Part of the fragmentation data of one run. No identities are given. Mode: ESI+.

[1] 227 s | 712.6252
mz:257.9676 int:65; mz:274.9675 int:82; mz:275.9709 int:24; mz:292.2722 int:14; mz:293.0167 int:100; mz:303.3345 int:14; mz:520.0538 int:21; mz:624.0215 int:14; mz:636.2723 int:17; mz:679.3572 int:18

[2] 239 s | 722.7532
mz:413.9236 int:36; mz:414.1106 int:69; mz:576.2786 int:100; mz:577.2808 int:42; mz:577.6165 int:46; mz:607.0537 int:40; mz:650.1469 int:32; mz:650.4009 int:32; mz:662.2414 int:51; mz:706.0219 int:36

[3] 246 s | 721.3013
mz:412.1095 int:57; mz:413.0534 int:14; mz:413.9875 int:6; mz:574.2388 int:100; mz:574.4995 int:8; mz:575.3081 int:47; mz:576.2561 int:24; mz:577.2831 int:8; mz:704.4167 int:49; mz:705.3723 int:24

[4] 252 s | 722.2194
mz:558.1876 int:3; mz:574.2691 int:2; mz:576.2913 int:11; mz:577.2684 int:4; mz:704.4003 int:100; mz:704.6245 int:14; mz:705.4139 int:50; mz:706.3652 int:11; mz:706.6294 int:2; mz:720.3338 int:6

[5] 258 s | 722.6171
mz:487.0841 int:8; mz:557.0530 int:12; mz:558.3511 int:7; mz:559.2948 int:7; mz:575.3572 int:11; mz:576.2016 int:22; mz:704.3718 int:100; mz:704.6086 int:7; mz:705.4434 int:52; mz:706.3787 int:41

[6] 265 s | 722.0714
mz:412.1449 int:7; mz:414.1125 int:42; mz:415.1729 int:12; mz:576.2411 int:100; mz:576.4224 int:14; mz:577.2617 int:36; mz:578.3656 int:11; mz:704.4074 int:29; mz:705.4625 int:9; mz:720.4053 int:43

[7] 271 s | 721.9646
mz:412.1382 int:27; mz:413.0479 int:12; mz:414.1282 int:32; mz:574.2345 int:24; mz:575.2394 int:16; mz:576.2377 int:91; mz:577.2382 int:35; mz:704.4135 int:62; mz:705.3406 int:26; mz:720.3683 int:100

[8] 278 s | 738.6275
mz:382.1214 int:40; mz:396.0673 int:24; mz:397.1415 int:16; mz:412.2252 int:15; mz:414.1436 int:33; mz:415.0997 int:16; mz:558.2277 int:29; mz:592.2745 int:24; mz:720.4265 int:100; mz:721.4249 int:59

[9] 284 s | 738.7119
mz:368.2715 int:26; mz:369.0963 int:28; mz:380.1252 int:32; mz:382.1095 int:37; mz:396.1659 int:34; mz:397.1513 int:25; mz:592.2372 int:82; mz:692.4395 int:44; mz:720.4265 int:100; mz:721.3188 int:43

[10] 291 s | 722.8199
mz:378.1504 int:23; mz:414.1399 int:46; mz:415.0491 int:12; mz:576.1843 int:87; mz:576.3806 int:25; mz:577.3036 int:49; mz:578.3049 int:21; mz:704.3677 int:100; mz:705.3600 int:41; mz:706.4050 int:19

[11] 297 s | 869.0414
mz:398.1660 int:70; mz:399.1944 int:29; mz:400.2953 int:8; mz:706.4547 int:100; mz:707.4028 int:86; mz:708.4445 int:21; mz:722.4456 int:94; mz:723.3939 int:73; mz:723.5882 int:8; mz:724.4542 int:33

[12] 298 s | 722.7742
mz:398.1698 int:4; mz:416.1484 int:3; mz:560.2341 int:20; mz:561.3260 int:4; mz:576.2859 int:8; mz:577.2173 int:5; mz:704.3719 int:100; mz:704.6368 int:5; mz:705.4047 int:35; mz:706.3972 int:12

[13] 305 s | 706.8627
mz:380.1151 int:6; mz:398.1664 int:34; mz:398.4058 int:2; mz:399.1747 int:10; mz:400.1596 int:3; mz:560.2886 int:100; mz:560.5845 int:3; mz:560.8007 int:2; mz:561.2874 int:43; mz:562.2610 int:10

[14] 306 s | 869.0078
mz:398.1521 int:34; mz:706.4027 int:100; mz:706.6580 int:11; mz:707.4365 int:66; mz:708.4451 int:19; mz:722.4151 int:96; mz:722.6476 int:11; mz:723.3738 int:75; mz:723.5396 int:15; mz:724.3570 int:21

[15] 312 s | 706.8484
mz:380.1143 int:6; mz:398.1630 int:32; mz:399.1166 int:7; mz:399.2725 int:2; mz:400.1674 int:1; mz:560.2778 int:100; mz:560.4957 int:4; mz:561.2637 int:37; mz:562.3400 int:6; mz:704.4561 int:3

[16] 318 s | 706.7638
mz:380.1458 int:4; mz:381.0925 int:2; mz:398.1708 int:30; mz:398.4010 int:2; mz:399.1721 int:11; mz:528.2535 int:2; mz:560.2795 int:100; mz:561.2513 int:38; mz:561.5055 int:3; mz:562.2614 int:8

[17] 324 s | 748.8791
mz:398.1447 int:43; mz:426.1075 int:21; mz:560.2628 int:65; mz:561.2928 int:52; mz:588.2588 int:100; mz:589.2823 int:31; mz:602.2896 int:24; mz:618.2449 int:18; mz:688.4006 int:65; mz:689.3474 int:28

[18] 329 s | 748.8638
mz:239.1476 int:33; mz:560.1376 int:56; mz:588.2225 int:60; mz:588.4028 int:44; mz:589.3274 int:46; mz:602.2327 int:63; mz:618.1667 int:30; mz:688.3387 int:100; mz:688.4845 int:33; mz:689.4325 int:72

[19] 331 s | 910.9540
mz:688.3481 int:16; mz:749.3653 int:27; mz:749.5440 int:14; mz:764.4567 int:100; mz:765.3926 int:83; mz:766.3711 int:41; mz:850.3800 int:21; mz:851.3981 int:47; mz:852.4493 int:17; mz:910.9451 int:28

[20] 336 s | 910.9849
mz:398.1938 int:71; mz:748.4083 int:100; mz:749.4543 int:69; mz:750.4673 int:48; mz:764.4486 int:97; mz:765.2720 int:43; mz:765.5531 int:54; mz:766.4932 int:35; mz:850.4235 int:32; mz:851.4941 int:36

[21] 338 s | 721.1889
mz:388.9316 int:32; mz:541.9282 int:36; mz:574.1967 int:43; mz:663.0222 int:22; mz:690.2903 int:82; mz:690.4860 int:50; mz:691.4351 int:22; mz:704.3787 int:44; mz:705.4055 int:100; mz:719.3244 int:22

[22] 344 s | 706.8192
mz:366.1798 int:4; mz:380.1225 int:5; mz:398.1323 int:33; mz:399.1499 int:11; mz:400.2328 int:3; mz:560.2728 int:100; mz:561.2335 int:40; mz:561.4108 int:8; mz:562.2266 int:5; mz:563.3722 int:4

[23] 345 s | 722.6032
mz:200.9907 int:37; mz:269.0529 int:19; mz:334.1154 int:23; mz:354.8029 int:19; mz:379.0758 int:24; mz:380.2101 int:28; mz:397.2202 int:51; mz:415.1311 int:100; mz:686.1777 int:20; mz:690.3353 int:21

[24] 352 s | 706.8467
mz:366.1407 int:3; mz:380.2696 int:10; mz:382.1133 int:3; mz:398.1370 int:24; mz:399.1219 int:4; mz:560.2628 int:100; mz:561.2468 int:26; mz:561.4332 int:5; mz:561.5812 int:2; mz:562.2933 int:12

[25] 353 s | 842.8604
mz:380.1108 int:11; mz:398.1490 int:31; mz:399.1136 int:10; mz:586.1224 int:8; mz:659.1588 int:8; mz:696.3746 int:100; mz:697.4167 int:79; mz:698.3585 int:45; mz:706.3953 int:19; mz:707.4460 int:11

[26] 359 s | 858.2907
mz:396.1041 int:3; mz:398.1407 int:100; mz:398.6969 int:2; mz:399.1234 int:19; mz:400.3381 int:1; mz:530.2727 int:1; mz:640.8355 int:1; mz:710.3378 int:1; mz:827.2098 int:1; mz:856.5154 int:23

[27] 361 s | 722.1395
mz:298.1469 int:45; mz:414.9940 int:94; mz:469.0590 int:74; mz:502.0845 int:53; mz:647.9598 int:41; mz:668.6161 int:69; mz:703.1899 int:45; mz:703.3955 int:57; mz:704.4032 int:100; mz:720.3549 int:41

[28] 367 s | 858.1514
mz:398.1386 int:6; mz:532.0578 int:5; mz:710.4509 int:6; mz:712.1644 int:6; mz:724.2413 int:5; mz:793.1469 int:5; mz:795.1844 int:10; mz:826.3033 int:5; mz:856.4736 int:100; mz:856.6447 int:12

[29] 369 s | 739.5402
mz:253.0239 int:27; mz:271.0611 int:15; mz:413.0835 int:23; mz:431.0871 int:22; mz:579.1239 int:20; mz:593.2644 int:30; mz:594.2212 int:9; mz:721.3014 int:100; mz:721.4807 int:13; mz:722.3364 int:27

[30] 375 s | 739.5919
mz:209.1155 int:22; mz:253.0019 int:25; mz:356.0219 int:23; mz:412.9721 int:32; mz:559.6815 int:26; mz:593.0735 int:37; mz:594.3395 int:44; mz:663.1154 int:24; mz:721.3325 int:100; mz:722.2851 int:54

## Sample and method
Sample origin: Fungi
Acquired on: amaZon X
Preparation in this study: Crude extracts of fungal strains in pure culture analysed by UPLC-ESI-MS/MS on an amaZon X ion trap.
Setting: root endosphere isolate
Material: crude extract of pure fungal culture
Method: UPLC-ESI-MS/MS, amaZon X
Study: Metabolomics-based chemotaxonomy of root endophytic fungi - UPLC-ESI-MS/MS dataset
